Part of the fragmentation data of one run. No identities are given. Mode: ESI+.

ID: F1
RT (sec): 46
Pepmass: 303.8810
m/z	height
85.104	32
86.104	35
129.969	34
132.108	27
137.057	31
155.063	27
157.084	90
157.124	28
175.068	56
200.869	33
208.877	44
210.964	30
239.021	30
254.885	33
258.142	30
260.052	29
271.865	42
279.864	31
279.981	38
280.869	100
287.973	27
299.873	33
END

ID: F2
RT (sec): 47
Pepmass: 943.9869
m/z	height
175.114	17
354.422	35
438.978	17
471.526	50
478.696	14
493.412	9
574.957	20
600.026	19
928.587	21
943.997	100
END

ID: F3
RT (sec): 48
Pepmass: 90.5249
m/z	height
79.017	42
79.065	6
79.109	14
88.002	20
88.023	100
END

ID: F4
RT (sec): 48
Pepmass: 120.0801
m/z	height
82.897	17
84.957	12
93.077	17
97.029	17
100.034	16
102.036	21
102.957	12
102.975	19
103.052	26
104.054	17
110.052	14
117.041	20
120.080	100
END

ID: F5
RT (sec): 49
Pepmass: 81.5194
m/z	height
78.191	32
79.017	100
79.518	91
END

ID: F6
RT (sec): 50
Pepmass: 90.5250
m/z	height
78.911	36
79.018	41
88.024	100
88.520	33
90.525	35
END

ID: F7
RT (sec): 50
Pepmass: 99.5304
m/z	height
79.017	81
97.008	70
97.025	100
END

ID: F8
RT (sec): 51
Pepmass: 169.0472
m/z	height
81.066	8
93.006	9
109.069	5
110.006	5
122.084	6
123.123	6
125.059	5
126.058	5
126.989	6
128.021	5
138.055	6
140.036	6
140.109	8
144.003	5
149.953	5
150.048	7
151.035	6
152.076	5
157.044	8
159.061	11
161.010	7
169.047	100
END

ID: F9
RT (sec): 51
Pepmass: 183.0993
m/z	height
81.065	8
95.083	7
97.965	9
98.970	9
116.975	7
117.984	11
121.969	8
123.086	7
133.030	10
139.986	12
141.958	19
143.014	8
143.956	8
151.059	10
155.996	7
159.973	25
161.969	13
164.057	9
165.139	7
166.167	9
177.005	8
183.099	100
END

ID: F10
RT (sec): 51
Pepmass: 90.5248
m/z	height
79.018	55
79.515	6
79.925	9
80.574	15
81.519	20
85.128	16
88.023	100
88.503	28
88.520	17
88.561	6
90.524	20
END

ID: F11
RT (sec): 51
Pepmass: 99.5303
m/z	height
79.019	61
84.970	57
88.021	83
89.035	75
91.032	100
97.007	95
97.029	58
98.012	36
END

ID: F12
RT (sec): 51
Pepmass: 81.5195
m/z	height
78.837	65
79.018	100
END

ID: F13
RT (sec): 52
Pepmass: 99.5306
m/z	height
79.017	73
88.019	30
97.031	100
END

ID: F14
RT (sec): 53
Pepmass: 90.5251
m/z	height
79.017	50
80.414	9
87.006	19
88.023	100
END

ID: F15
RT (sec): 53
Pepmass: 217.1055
m/z	height
84.967	17
121.065	10
130.042	12
131.001	12
135.926	11
153.086	11
157.075	17
157.092	12
173.053	11
175.992	11
177.085	11
183.066	13
185.013	13
185.064	10
187.019	12
191.005	11
191.062	12
193.017	15
201.038	13
209.078	10
211.213	11
217.105	100
END

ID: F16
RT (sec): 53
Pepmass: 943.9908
m/z	height
227.036	13
249.053	11
290.843	7
365.107	8
386.945	9
442.483	8
479.039	13
488.987	10
495.336	13
521.019	6
624.110	14
658.979	6
665.093	8
687.107	5
737.030	7
773.077	11
780.565	11
789.867	12
791.244	7
819.198	8
874.847	8
943.995	100
END

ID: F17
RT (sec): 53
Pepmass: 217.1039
m/z	height
97.068	8
100.985	7
118.922	6
124.990	10
146.991	8
148.031	8
157.083	12
158.056	7
160.997	7
173.129	10
174.990	6
177.023	8
179.039	8
181.076	7
184.067	12
184.104	6
191.048	9
192.998	7
199.125	6
201.134	6
207.029	8
217.105	100
END

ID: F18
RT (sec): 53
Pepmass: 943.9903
m/z	height
243.080	13
333.107	10
357.003	11
451.478	16
486.864	23
494.229	6
501.182	11
536.030	14
536.242	4
546.978	16
578.799	9
630.925	18
636.084	18
653.829	8
706.084	18
742.557	18
743.077	7
754.957	20
776.966	8
818.912	20
829.454	16
943.993	100
END

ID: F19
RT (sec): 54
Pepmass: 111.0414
m/z	height
79.016	69
83.051	100
84.101	9
88.024	34
95.049	26
97.026	33
97.072	10
98.961	22
99.013	34
100.012	34
101.095	14
106.031	23
END

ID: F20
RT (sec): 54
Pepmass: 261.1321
m/z	height
102.052	35
103.042	28
132.097	25
161.046	26
161.103	25
174.998	22
181.012	23
196.064	27
217.101	27
220.883	26
220.954	34
224.101	27
237.058	33
237.938	32
238.067	23
242.795	33
243.049	24
243.139	23
244.049	32
244.102	24
259.092	28
261.131	100
END

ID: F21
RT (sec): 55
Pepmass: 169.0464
m/z	height
84.961	5
102.016	5
105.945	5
108.053	6
109.023	5
110.971	4
123.044	5
124.092	5
126.096	5
126.969	5
132.044	6
134.951	4
139.006	5
141.088	5
144.004	5
147.048	6
150.033	6
151.003	5
151.035	7
152.985	6
160.059	7
169.046	100
END

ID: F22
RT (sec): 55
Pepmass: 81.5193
m/z	height
78.678	81
79.019	72
79.520	100
END

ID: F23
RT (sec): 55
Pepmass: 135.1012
m/z	height
74.928	55
89.054	83
104.026	100
110.979	58
117.088	87
120.084	61
127.068	70
130.981	62
131.992	62
135.103	95
END

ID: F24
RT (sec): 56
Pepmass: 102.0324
m/z	height
79.016	49
79.033	36
80.027	24
80.928	7
84.081	12
88.023	100
88.075	10
90.017	27
91.009	6
91.028	26
97.029	60
97.948	34
97.986	14
99.100	11
99.996	7
100.031	26
100.071	6
END

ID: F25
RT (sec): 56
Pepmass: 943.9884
m/z	height
157.084	9
239.131	14
245.975	10
249.071	12
267.098	13
323.103	9
470.061	12
604.934	16
613.383	14
635.558	12
675.078	12
678.516	13
689.937	15
729.905	8
773.005	8
773.293	12
790.063	11
794.091	11
805.115	9
845.477	9
921.981	9
943.995	100
END

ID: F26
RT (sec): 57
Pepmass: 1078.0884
m/z	height
128.025	14
157.085	100
158.086	18
242.067	11
349.140	14
350.047	10
537.510	12
540.754	10
613.950	16
701.966	15
723.376	15
728.970	15
788.369	8
805.951	15
820.440	19
853.912	9
859.977	16
892.530	10
922.017	12
945.993	9
949.332	12
996.438	11
END

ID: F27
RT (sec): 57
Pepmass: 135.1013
m/z	height
111.128	25
113.959	36
113.974	44
114.018	52
117.956	44
120.029	30
125.023	49
135.104	100
END

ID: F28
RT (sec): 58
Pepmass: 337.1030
m/z	height
183.037	32
185.016	41
191.027	32
192.035	39
196.089	36
204.026	40
205.017	35
210.981	34
211.074	33
213.036	35
233.028	47
238.074	35
244.087	39
254.056	32
258.039	48
265.053	36
266.087	39
295.967	42
321.128	37
321.242	45
335.136	36
337.100	100
END

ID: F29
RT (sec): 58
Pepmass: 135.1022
m/z	height
92.029	80
99.086	54
111.017	83
112.036	79
115.965	54
117.085	64
117.962	68
118.035	83
123.028	100
124.046	21
129.034	70
132.012	82
135.100	86
END

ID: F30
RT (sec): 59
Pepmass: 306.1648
m/z	height
86.091	50
99.039	50
99.054	41
129.052	48
132.097	41
139.041	41
147.078	40
171.029	37
173.139	48
175.072	79
176.071	44
180.076	64
195.064	55
219.144	45
222.059	36
265.022	52
267.055	37
288.166	52
289.084	38
289.162	63
300.776	44
306.165	100
END

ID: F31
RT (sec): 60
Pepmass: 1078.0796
m/z	height
156.922	7
157.083	100
158.090	16
159.083	10
228.974	14
247.090	13
249.046	13
376.976	9
385.103	11
462.968	13
638.963	10
648.456	15
668.500	12
738.884	13
758.016	8
804.770	9
853.446	10
902.032	8
943.985	7
944.040	7
997.945	6
1050.951	8
END

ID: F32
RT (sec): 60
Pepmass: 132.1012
m/z	height
86.001	26
86.097	25
91.007	24
95.051	20
97.027	23
99.001	8
112.988	23
113.035	28
113.970	16
114.046	23
114.101	26
114.125	24
115.002	21
115.041	25
116.066	44
121.023	21
127.045	23
132.104	100
END

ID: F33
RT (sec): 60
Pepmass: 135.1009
m/z	height
93.071	95
94.066	73
95.006	100
99.029	66
110.071	66
113.957	51
115.965	84
117.928	70
117.977	82
123.033	72
133.048	74
135.103	68
END

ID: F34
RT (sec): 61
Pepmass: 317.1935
m/z	height
98.963	41
141.985	38
157.084	100
158.088	41
170.078	41
183.096	80
185.002	40
189.120	40
203.907	47
209.076	35
222.988	43
228.105	35
231.009	39
237.034	35
247.090	35
254.084	32
256.090	32
277.952	37
281.107	36
283.092	34
297.132	41
306.104	52
END

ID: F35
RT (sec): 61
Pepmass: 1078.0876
m/z	height
82.877	9
157.084	100
158.093	7
159.096	11
204.083	7
211.079	8
215.080	9
230.054	8
339.105	8
434.348	11
613.974	9
636.034	9
638.963	8
687.936	9
733.678	9
750.517	7
818.872	8
838.869	9
846.964	9
855.208	10
944.001	7
1038.959	7
END

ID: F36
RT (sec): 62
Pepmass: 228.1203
m/z	height
79.019	19
85.099	24
113.970	22
135.075	19
154.080	19
161.067	20
168.995	20
169.094	18
182.052	22
183.116	41
183.158	19
184.004	21
185.986	19
186.982	26
193.052	19
193.998	18
199.127	23
204.072	19
209.149	24
209.175	20
211.062	22
228.117	100
END

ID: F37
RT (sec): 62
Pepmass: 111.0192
m/z	height
81.068	7
88.024	76
91.009	100
95.955	69
96.010	83
100.012	26
100.033	82
106.018	71
END

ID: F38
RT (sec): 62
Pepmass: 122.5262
m/z	height
79.019	41
82.028	31
88.024	33
91.022	11
95.049	33
100.031	40
102.006	46
102.030	47
104.007	31
105.017	31
106.006	35
112.969	31
117.990	100
END

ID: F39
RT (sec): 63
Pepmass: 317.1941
m/z	height
144.101	21
149.060	32
150.063	18
157.084	100
158.087	26
169.052	16
170.050	17
173.053	21
178.071	21
185.008	16
186.013	16
194.057	17
201.072	21
202.956	18
205.094	17
213.094	17
223.038	22
224.745	19
225.109	17
247.003	17
263.238	18
281.123	19
END

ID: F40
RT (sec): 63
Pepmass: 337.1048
m/z	height
95.047	39
180.100	39
188.072	54
189.003	33
189.959	39
190.884	34
191.027	37
192.242	31
202.002	39
204.846	37
211.815	30
227.060	32
242.014	31
258.068	32
282.085	36
294.114	38
309.124	30
316.130	31
320.857	40
321.107	35
335.082	30
337.108	100
END

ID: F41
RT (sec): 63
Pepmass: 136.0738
m/z	height
91.062	88
95.030	25
105.037	83
108.996	100
117.960	88
118.101	92
119.054	42
119.957	77
121.030	72
126.051	95
134.020	85
END

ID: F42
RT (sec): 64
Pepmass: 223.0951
m/z	height
90.050	29
94.089	35
116.970	32
120.085	59
123.953	33
124.119	34
134.948	36
141.958	36
143.109	30
157.074	26
171.035	33
181.090	31
183.991	40
185.013	28
187.041	38
198.961	60
201.067	47
203.030	30
207.134	27
211.053	32
221.123	28
223.094	100
END

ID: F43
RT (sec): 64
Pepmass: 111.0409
m/z	height
83.049	48
83.062	50
87.002	52
91.009	45
97.952	52
99.012	57
100.010	100
101.960	53
102.032	49
102.953	46
107.010	23
109.025	61
111.044	41
END

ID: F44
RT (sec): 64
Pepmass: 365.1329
m/z	height
139.006	19
157.086	24
167.076	19
181.084	22
183.101	19
187.057	20
192.994	18
221.078	19
231.045	26
237.058	23
243.105	21
251.111	23
262.912	20
279.145	19
295.094	18
321.214	22
334.063	24
346.048	21
363.072	20
363.110	19
363.292	18
365.138	100
END

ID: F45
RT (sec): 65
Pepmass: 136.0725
m/z	height
95.018	41
100.991	25
109.029	46
109.098	37
115.002	40
117.089	33
117.960	44
120.023	27
126.057	49
130.889	43
136.071	100
END

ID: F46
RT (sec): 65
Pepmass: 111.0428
m/z	height
83.050	67
88.017	54
91.005	74
91.027	100
96.006	67
99.012	48
99.946	15
100.011	92
111.044	48
END

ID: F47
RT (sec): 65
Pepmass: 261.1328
m/z	height
116.989	89
125.094	91
148.090	71
165.019	100
172.111	77
179.017	89
185.007	76
188.060	97
195.949	76
198.956	79
199.138	76
199.835	74
201.151	94
216.146	92
219.057	94
220.120	89
221.131	91
237.049	80
238.018	79
240.061	95
243.012	86
259.147	88
END

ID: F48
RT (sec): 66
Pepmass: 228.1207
m/z	height
84.035	30
114.086	26
115.094	25
117.093	22
118.082	29
123.975	23
141.964	26
146.975	23
150.089	24
167.066	31
168.104	22
169.048	36
169.085	23
178.023	25
183.109	45
186.970	22
187.982	24
195.790	23
207.037	24
209.123	23
211.143	23
228.121	100
END

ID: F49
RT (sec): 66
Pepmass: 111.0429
m/z	height
76.102	28
79.014	41
87.004	48
88.000	23
88.023	100
98.007	35
100.013	35
100.030	34
100.069	20
100.087	14
101.007	27
101.863	31
111.044	45
END

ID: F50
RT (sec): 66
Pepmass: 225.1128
m/z	height
97.093	71
114.092	76
120.077	63
127.074	68
133.091	63
134.849	82
139.993	81
141.959	100
153.015	63
160.066	72
165.062	75
167.094	73
172.064	68
179.071	63
180.012	67
183.090	85
184.940	65
196.990	68
203.018	77
209.204	89
215.024	67
225.111	76
END

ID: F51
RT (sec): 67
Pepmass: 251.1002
m/z	height
82.096	66
106.049	90
131.083	52
132.083	63
138.087	70
139.031	100
143.107	84
171.066	63
184.053	69
196.072	72
196.122	94
209.083	72
211.942	84
214.942	90
222.032	63
228.959	75
233.021	90
233.146	45
234.031	84
234.055	37
235.117	58
242.070	84
END

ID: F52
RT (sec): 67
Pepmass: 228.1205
m/z	height
83.086	47
88.037	47
106.033	46
107.086	41
115.086	42
117.962	43
124.961	40
125.053	48
139.111	45
143.960	44
148.111	48
151.039	48
154.048	49
160.008	43
167.068	43
169.044	88
175.944	50
189.098	41
193.973	46
198.075	45
210.949	44
228.119	100
END

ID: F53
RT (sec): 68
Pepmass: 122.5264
m/z	height
79.017	54
82.028	69
88.021	100
97.992	61
101.005	46
104.005	66
120.027	90
END

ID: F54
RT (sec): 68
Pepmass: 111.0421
m/z	height
79.016	94
83.050	56
88.023	100
88.998	12
89.931	15
90.984	13
91.009	52
91.026	77
97.009	43
97.027	58
100.012	40
100.029	39
106.018	53
END

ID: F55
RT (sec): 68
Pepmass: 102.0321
m/z	height
78.920	7
79.015	100
79.036	4
79.068	5
79.100	4
84.956	14
88.023	70
91.024	11
97.026	70
END

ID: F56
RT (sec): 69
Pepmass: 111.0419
m/z	height
83.050	49
86.998	62
88.025	100
91.004	67
99.013	67
100.014	69
100.033	59
108.038	32
109.013	56
111.044	57
END

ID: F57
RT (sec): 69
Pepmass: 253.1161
m/z	height
86.089	47
95.051	61
95.084	45
118.086	71
123.077	53
143.114	75
150.065	66
166.092	70
167.001	51
185.078	76
195.067	91
195.087	50
200.993	61
209.053	100
212.052	45
222.970	59
230.123	82
234.112	82
237.070	66
237.218	58
244.046	66
248.014	58
END

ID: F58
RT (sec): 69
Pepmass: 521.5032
m/z	height
167.001	42
169.047	43
256.922	34
263.048	45
285.078	47
307.024	55
315.147	39
317.203	39
341.937	37
358.950	40
382.958	35
386.107	43
386.221	42
387.027	37
396.053	41
436.030	49
451.500	46
456.070	42
498.490	78
498.606	44
507.499	100
509.998	35
END

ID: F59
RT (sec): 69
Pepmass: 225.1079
m/z	height
99.041	28
99.055	27
112.009	28
115.075	36
116.968	24
121.085	29
133.100	23
141.000	23
150.026	37
151.074	30
155.095	25
157.076	28
159.970	29
161.088	24
165.027	25
169.052	36
180.111	31
187.970	27
207.039	24
208.066	34
211.132	24
225.107	100
END

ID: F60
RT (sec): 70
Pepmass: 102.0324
m/z	height
79.017	100
79.927	3
82.021	16
84.963	15
88.023	75
88.041	18
88.119	3
89.028	14
91.025	11
92.085	11
93.011	8
97.028	53
99.998	7
100.032	24
END

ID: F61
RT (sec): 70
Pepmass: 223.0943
m/z	height
97.101	28
120.075	23
121.050	27
126.087	31
141.954	46
159.964	28
164.113	25
166.100	22
173.973	32
174.995	28
177.029	22
178.012	26
178.983	22
181.009	23
192.132	30
194.046	27
201.078	27
204.086	22
207.097	22
212.052	32
217.069	25
223.091	100
END

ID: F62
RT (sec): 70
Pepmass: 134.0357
m/z	height
88.022	43
88.039	59
95.016	20
97.064	34
97.992	35
115.077	25
115.964	70
115.997	46
116.034	30
116.068	39
117.089	36
119.020	43
132.035	100
END

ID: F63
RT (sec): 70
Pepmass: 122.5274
m/z	height
79.017	30
79.050	34
82.026	23
88.022	81
90.971	11
93.948	14
95.051	30
102.033	100
105.986	12
111.021	32
120.022	39
END

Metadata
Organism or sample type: Homo sapiens
Instrument: maXis
Method: maXis Impact, ESI positive
Time: 4 months after first collection (Time2)
Extract: ethanol-water (1:1)
Material: hand skin swab
Data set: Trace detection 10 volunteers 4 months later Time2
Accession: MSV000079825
